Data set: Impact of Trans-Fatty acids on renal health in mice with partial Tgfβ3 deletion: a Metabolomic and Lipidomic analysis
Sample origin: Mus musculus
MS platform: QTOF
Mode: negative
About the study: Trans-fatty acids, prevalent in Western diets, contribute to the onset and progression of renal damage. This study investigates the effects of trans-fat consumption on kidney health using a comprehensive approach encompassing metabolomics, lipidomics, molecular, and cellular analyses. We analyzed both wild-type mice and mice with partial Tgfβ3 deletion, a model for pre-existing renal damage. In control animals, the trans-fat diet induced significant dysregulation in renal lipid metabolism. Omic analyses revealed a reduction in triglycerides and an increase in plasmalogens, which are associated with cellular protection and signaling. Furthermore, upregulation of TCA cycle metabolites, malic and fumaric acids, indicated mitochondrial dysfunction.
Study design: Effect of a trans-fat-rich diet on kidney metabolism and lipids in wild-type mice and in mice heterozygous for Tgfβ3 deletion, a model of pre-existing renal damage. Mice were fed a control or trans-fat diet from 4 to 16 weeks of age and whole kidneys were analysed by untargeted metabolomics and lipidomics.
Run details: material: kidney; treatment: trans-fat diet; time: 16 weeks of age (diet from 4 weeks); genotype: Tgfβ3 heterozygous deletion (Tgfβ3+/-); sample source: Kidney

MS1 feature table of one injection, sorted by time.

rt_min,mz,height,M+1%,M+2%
16.60,896.474,2.1e3,48,43
16.60,795.539,1.5e3,-,-
16.60,852.655,1.3e3,-,-
16.60,862.526,1.1e3,-,-
16.60,880.508,1.0e3,-,-
16.60,374.955,9.9e2,-,-
16.60,963.458,9.0e2,-,-
16.62,895.469,2.1e3,-,-
16.63,990.708,2.0e3,55,-
16.63,874.579,1.7e3,-,-
16.63,97.932,1.1e3,-,-
16.63,955.509,1.1e3,-,-
16.63,521.993,9.2e2,-,-
16.65,695.546,1.2e3,-,-
16.65,750.397,1.1e3,-,-
16.65,137.899,1.1e3,-,-
16.65,682.056,1.1e3,-,-
16.65,881.506,9.2e2,-,-
16.67,738.369,1.7e3,-,-
16.68,964.462,1.1e3,-,-
16.70,729.474,2.1e3,51,-
16.70,749.400,1.3e3,-,-
16.70,740.367,1.2e3,-,-
16.72,844.651,1.8e3,70,-
16.72,948.590,1.3e3,-,-
16.73,252.997,1.2e3,-,-
16.73,164.895,9.5e2,-,-
16.73,187.941,9.4e2,-,-
16.75,748.397,2.3e3,-,-
16.75,703.475,1.2e3,-,-
16.75,798.645,8.9e2,-,-
16.77,751.494,1.9e3,-,-
16.77,729.560,1.1e3,-,-
16.77,534.020,1.0e3,-,-
16.77,645.963,9.4e2,-,-
16.78,150.010,1.0e3,-,-
16.80,717.439,1.2e3,68,-
16.80,225.007,1.1e3,-,-
16.80,872.681,1.0e3,71,-
16.82,841.614,3.1e3,-,-
16.82,794.463,3.1e3,-,-
16.82,1032.719,1.4e3,66,-
16.82,57.951,1.1e3,-,-
16.82,780.354,1.1e3,-,-
16.83,874.597,1.6e3,64,-
16.83,844.546,1.6e3,-,-
16.83,752.497,1.1e3,-,-
16.83,727.487,1.0e3,-,-
16.83,663.520,9.3e2,-,-
16.83,908.602,9.0e2,-,-
16.83,131.951,8.8e2,-,-
16.85,765.512,2.3e3,-,-
16.85,801.415,1.9e3,40,-
16.87,791.386,2.2e3,59,-
16.87,795.467,1.6e3,-,-
16.87,778.357,1.1e3,-,-
16.87,61.989,8.8e2,-,-
16.88,786.430,1.4e3,56,-
16.88,876.677,1.2e3,75,-
16.88,842.619,9.4e2,-,-
16.90,822.413,2.8e3,57,53
16.90,803.489,2.4e3,-,-
16.92,812.385,1.8e3,65,71
16.92,174.878,8.9e2,-,-
16.93,832.442,2.4e3,51,-
16.93,777.488,1.7e3,61,-
16.93,188.948,9.0e2,-,-
16.95,804.491,1.3e3,-,-
16.95,239.905,1.1e3,-,-
16.95,737.489,1.0e3,-,-
16.95,731.957,9.8e2,-,-
16.97,94.918,1.2e3,-,-
16.97,818.464,9.5e2,-,-
16.97,930.586,9.1e2,-,-
16.98,688.588,2.0e3,57,-
16.98,236.951,1.1e3,-,-
16.98,1024.660,9.2e2,-,-
17.00,800.557,1.3e3,-,-
17.00,1024.173,1.0e3,-,-
17.02,327.184,1.2e3,-,-
17.02,301.932,8.9e2,-,-
17.03,160.842,1.1e3,-,-
17.07,932.598,1.5e3,49,-
17.07,1037.157,1.3e3,-,-
17.08,966.098,2.5e3,-,-
17.08,534.020,1.0e3,-,-
17.08,129.936,9.1e2,-,-
17.08,964.137,9.0e2,-,-
17.10,596.010,1.2e3,-,-
17.12,770.568,1.8e3,61,-
17.12,164.929,1.1e3,-,-
17.12,608.037,1.0e3,-,-
17.12,965.617,1.0e3,-,-
17.12,256.935,9.8e2,-,-
17.12,746.044,8.9e2,-,-
17.13,897.631,3.3e3,53,21
17.13,906.610,1.3e3,-,-
17.13,150.962,9.0e2,-,-
17.15,1198.805,1.0e3,-,-
17.15,974.568,9.2e2,-,-
